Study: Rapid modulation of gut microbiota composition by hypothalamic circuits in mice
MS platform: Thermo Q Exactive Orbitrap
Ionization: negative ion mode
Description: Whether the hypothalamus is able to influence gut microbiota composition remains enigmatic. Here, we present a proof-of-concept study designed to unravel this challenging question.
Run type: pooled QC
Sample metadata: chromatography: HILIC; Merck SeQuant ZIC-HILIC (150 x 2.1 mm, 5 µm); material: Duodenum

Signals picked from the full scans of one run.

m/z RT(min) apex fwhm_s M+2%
264.934 20.15 4.6e4 67 -
124.892 20.15 3.5e4 74 -
191.929 20.15 3.2e4 48 -
248.887 20.21 5.6e4 74 -
113.026 20.21 5.6e4 155 -
145.063 20.21 3.5e4 74 -
185.013 20.21 2.2e4 35 -
171.987 20.26 5.7e4 84 -
240.902 20.26 4.7e4 26 -
194.083 20.26 3.0e4 61 -
130.060 20.26 2.4e4 32 -
213.884 20.31 8.9e4 19 -
215.881 20.31 7.7e4 84 -
146.925 20.31 3.8e4 26 -
177.953 20.31 3.3e4 64 -
163.930 20.31 3.1e4 116 -
68.996 20.37 4.1e5 16 -
189.932 20.37 1.3e5 32 -
115.016 20.37 6.6e4 412 -
186.865 20.37 4.4e4 13 -
90.992 20.47 7.9e4 48 -
327.921 20.53 6.2e4 58 -
166.925 20.53 5.8e4 39 -
135.972 20.53 3.5e4 45 -
249.905 20.53 2.9e4 29 -
209.935 20.53 2.6e4 22 -
191.947 20.58 4.1e5 55 -
164.928 20.58 2.0e5 32 -
90.993 20.58 1.4e5 39 -
320.887 20.58 8.9e4 39 -
181.918 20.58 8.0e4 45 -
286.970 20.58 6.8e4 48 -
178.950 20.58 6.3e4 51 -
303.960 20.58 3.7e4 48 -
389.891 20.58 3.5e4 26 -
378.918 20.58 2.7e4 51 -
147.971 20.58 2.5e4 16 -
242.944 20.63 3.5e5 45 -
304.914 20.63 1.4e5 32 -
146.962 20.63 1.4e5 42 -
259.933 20.63 1.4e5 64 -
310.931 20.63 1.3e5 68 -
372.902 20.63 1.0e5 26 -
235.972 20.63 7.1e4 29 -
236.954 20.63 6.6e4 161 -
321.904 20.63 6.4e4 35 -
188.973 20.63 4.2e4 51 -
348.940 20.63 3.4e4 26 -
143.036 20.63 2.7e4 48 -
209.920 20.63 2.6e4 16 -
204.967 20.63 2.4e4 19 -
68.996 20.69 4.2e5 16 -
218.983 20.69 1.3e5 45 -
276.924 20.69 6.3e4 42 -
232.915 20.69 6.0e4 51 -
198.908 20.69 4.4e4 55 -
310.858 20.69 3.8e4 35 -
302.898 20.69 2.7e4 26 -
225.927 20.79 1.6e5 81 -
313.931 20.79 7.6e4 39 -
126.021 20.79 3.3e4 19 -
176.953 20.79 3.2e4 16 -
123.063 20.79 3.0e4 42 -
337.877 20.79 2.8e4 35 -
91.028 20.85 4.1e5 71 -
229.006 20.85 6.5e4 29 -
224.041 20.85 5.0e4 161 -
139.005 20.85 2.6e4 35 -
243.009 20.85 2.5e4 29 -
300.902 20.90 6.2e4 52 -
286.912 20.90 3.2e4 45 -
153.032 20.90 2.4e4 32 -
90.985 20.96 1.0e5 13 -
160.043 20.96 2.2e4 26 -
228.999 21.01 1.5e5 26 -
193.036 21.01 3.0e4 23 -
68.996 21.12 4.0e5 13 -
279.233 21.12 3.7e4 39 -
238.932 21.12 3.0e4 45 -
164.949 21.12 2.5e4 32 -
137.037 21.17 4.3e4 74 -
144.068 21.17 3.2e4 29 -
262.990 21.17 2.3e4 26 -
115.041 21.22 1.0e5 531 -
213.884 21.22 3.4e4 29 -
196.921 21.22 3.0e4 65 -
149.025 21.22 2.5e4 26 -
149.048 21.22 2.2e4 29 -
90.981 21.28 4.0e5 19 -
83.026 21.28 2.6e5 731 -
68.996 21.33 4.3e5 13 -
159.067 21.33 3.5e4 20 -
303.233 21.33 2.7e4 29 -
98.026 21.39 1.1e5 383 -
161.844 21.44 6.6e4 168 -
138.861 21.44 4.9e4 36 -
342.877 21.44 2.6e4 68 -
91.027 21.50 4.1e5 13 -
135.922 21.50 3.3e4 23 -
127.016 21.55 2.1e5 782 -
